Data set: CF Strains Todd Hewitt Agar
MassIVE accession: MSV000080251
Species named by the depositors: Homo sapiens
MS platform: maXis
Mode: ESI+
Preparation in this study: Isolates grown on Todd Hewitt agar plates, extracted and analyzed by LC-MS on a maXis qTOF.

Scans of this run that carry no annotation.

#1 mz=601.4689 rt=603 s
87.040 7
172.033 8
179.174 8
207.138 9
227.137 8
412.922 9
416.270 7
420.433 8
437.952 8
509.312 8
573.510 7
598.886 14
599.910 9
601.461 100

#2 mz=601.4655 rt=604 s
87.046 7
118.096 6
123.080 5
135.120 6
181.958 5
190.841 5
231.043 5
271.270 5
313.333 6
471.435 5
586.403 7
597.009 7
598.889 5
601.467 100

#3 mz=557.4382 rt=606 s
90.973 6
165.088 7
171.119 6
181.875 6
213.785 7
311.288 6
326.168 6
371.175 7
421.237 7
453.658 6
477.101 6
554.882 6
555.518 6
557.439 100

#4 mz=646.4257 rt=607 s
108.088 15
117.093 16
175.139 25
177.121 17
215.163 24
216.131 14
235.162 17
273.191 15
282.118 15
291.884 15
368.162 16
412.280 15
623.404 15
646.429 100

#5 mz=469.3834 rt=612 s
126.942 11
172.114 10
184.979 12
225.032 12
254.246 26
283.261 11
285.288 13
286.299 10
396.993 10
403.383 10
407.185 12
429.312 10
432.382 11
469.385 100

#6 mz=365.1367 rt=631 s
88.073 85
179.989 54
183.184 86
184.177 69
185.891 53
227.071 76
232.089 74
253.149 84
275.292 77
284.300 71
297.121 55
305.145 64
349.319 100
363.198 70

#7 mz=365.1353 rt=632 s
84.082 100
162.047 90
177.070 76
183.182 94
184.884 48
263.162 61
271.210 61
271.237 50
284.291 55
303.030 56
305.159 64
322.201 64
363.161 64
363.296 62

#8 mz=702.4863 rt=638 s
100.081 45
115.077 47
157.122 81
175.036 42
175.147 49
177.118 51
215.146 42
247.822 42
385.218 44
456.418 42
599.475 49
698.943 100
699.453 60
700.464 49

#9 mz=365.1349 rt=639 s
121.024 74
132.080 59
136.052 84
166.157 68
183.188 92
184.174 100
239.027 62
306.160 74
345.181 64
349.312 72
349.338 91
350.308 72
363.149 65
363.209 68

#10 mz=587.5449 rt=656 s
83.084 16
117.087 18
167.107 15
184.895 18
275.945 19
283.278 20
313.057 20
316.104 15
543.237 15
584.588 15
585.386 16
585.437 16
585.476 28
587.541 100

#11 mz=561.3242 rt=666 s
107.967 11
139.070 11
170.060 12
172.033 13
176.064 12
282.278 21
295.916 12
309.334 12
310.304 29
529.815 12
559.381 60
559.514 100
559.592 16
561.322 79

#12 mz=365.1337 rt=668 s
90.973 63
110.099 71
123.119 84
136.156 79
184.162 61
184.195 69
185.075 63
192.179 100
233.128 96
250.945 67
284.292 76
301.060 79
306.207 87
350.314 59

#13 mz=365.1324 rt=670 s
90.976 50
162.997 100
166.164 41
183.186 39
184.171 45
197.096 32
227.202 45
228.189 30
279.765 49
284.288 27
285.295 37
299.180 30
329.196 32
365.136 40

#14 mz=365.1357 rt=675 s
90.977 60
162.050 74
175.032 48
183.182 69
184.889 85
207.075 85
230.991 44
245.036 44
266.988 44
305.170 57
307.156 64
320.267 59
340.349 70
365.137 100

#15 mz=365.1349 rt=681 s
80.943 100
106.066 91
128.957 74
159.971 57
160.034 59
161.018 73
162.832 70
162.997 79
184.168 79
200.800 81
214.020 69
297.132 91
319.054 69
350.207 33

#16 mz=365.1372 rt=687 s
95.087 68
121.105 79
125.079 72
149.136 74
161.014 76
162.993 87
176.069 81
184.882 75
211.039 75
219.096 100
238.256 69
295.093 69
306.171 69
357.861 90

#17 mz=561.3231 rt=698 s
109.099 15
140.110 13
158.962 13
163.002 14
172.035 14
310.304 19
331.260 12
454.962 14
455.162 14
461.271 15
515.321 21
549.370 14
559.378 92
561.324 100

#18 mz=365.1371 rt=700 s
85.102 43
90.977 60
135.111 70
158.963 47
160.037 48
183.183 100
184.888 98
201.964 48
226.955 50
251.051 41
253.232 41
281.149 43
308.165 44
315.777 53

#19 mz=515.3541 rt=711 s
107.965 12
148.932 13
158.963 18
176.064 18
186.914 16
217.109 12
226.955 13
256.262 17
274.281 15
283.267 18
318.796 12
489.324 14
513.516 14
515.353 100

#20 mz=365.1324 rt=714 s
82.948 61
87.046 64
123.077 37
141.064 50
158.962 34
161.016 61
184.168 49
194.152 63
226.948 56
231.005 43
268.959 47
317.203 38
324.320 100
365.129 62

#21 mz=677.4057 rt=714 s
131.031 14
150.055 13
158.954 12
175.959 15
184.881 13
251.157 12
284.949 14
319.001 12
631.399 17
663.459 22
674.366 13
675.406 12
675.455 12
677.408 100

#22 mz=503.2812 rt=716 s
93.067 18
123.117 20
163.003 19
176.032 16
176.059 38
283.261 17
358.146 17
371.158 22
413.690 18
452.519 18
457.275 31
459.281 17
501.365 21
503.280 100

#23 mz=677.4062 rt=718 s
60.918 18
120.079 16
135.006 19
226.963 15
235.869 13
385.410 14
429.271 15
444.076 14
493.126 17
527.046 17
639.766 15
659.419 13
675.442 14
677.405 100

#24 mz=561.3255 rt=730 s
171.109 13
173.081 11
177.169 14
181.050 11
198.854 11
219.100 12
325.160 12
357.152 12
437.279 11
515.311 17
537.347 11
559.378 53
559.515 35
561.326 100

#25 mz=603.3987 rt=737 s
107.964 13
158.965 14
175.030 15
233.173 17
242.923 13
269.095 13
294.937 14
329.231 21
434.295 14
464.725 15
565.053 15
601.372 14
601.467 19
603.404 100

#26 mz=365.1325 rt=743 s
90.975 48
111.083 55
158.965 97
183.185 27
184.876 35
192.094 69
226.948 100
297.320 26
298.308 42
305.179 55
306.685 52
309.127 59
324.314 43
325.324 38

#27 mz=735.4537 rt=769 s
158.125 15
158.967 15
206.894 15
226.953 16
301.005 15
309.179 13
362.923 14
394.256 15
402.489 17
661.461 14
681.940 13
733.438 17
733.517 21
735.448 100

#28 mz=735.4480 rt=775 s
191.040 14
222.973 16
226.951 24
243.293 14
264.181 17
270.956 15
309.063 14
317.076 14
438.192 32
438.775 15
552.991 16
731.573 18
733.505 18
735.447 100

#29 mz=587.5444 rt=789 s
106.967 12
162.048 13
182.975 15
216.922 13
226.950 15
284.997 13
311.294 13
382.959 12
506.466 13
521.328 12
571.388 13
583.934 15
585.472 13
587.541 100

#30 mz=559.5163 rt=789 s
87.044 12
90.978 12
158.962 20
162.042 12
210.053 11
216.922 11
226.947 27
272.255 11
286.055 11
495.238 12
515.323 16
515.377 16
557.477 17
559.517 100

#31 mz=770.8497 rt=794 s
90.976 8
158.962 11
162.019 7
174.931 6
216.915 7
226.951 100
283.255 7
294.934 12
336.925 7
362.924 39
430.845 7
430.913 19
489.966 8
573.776 7
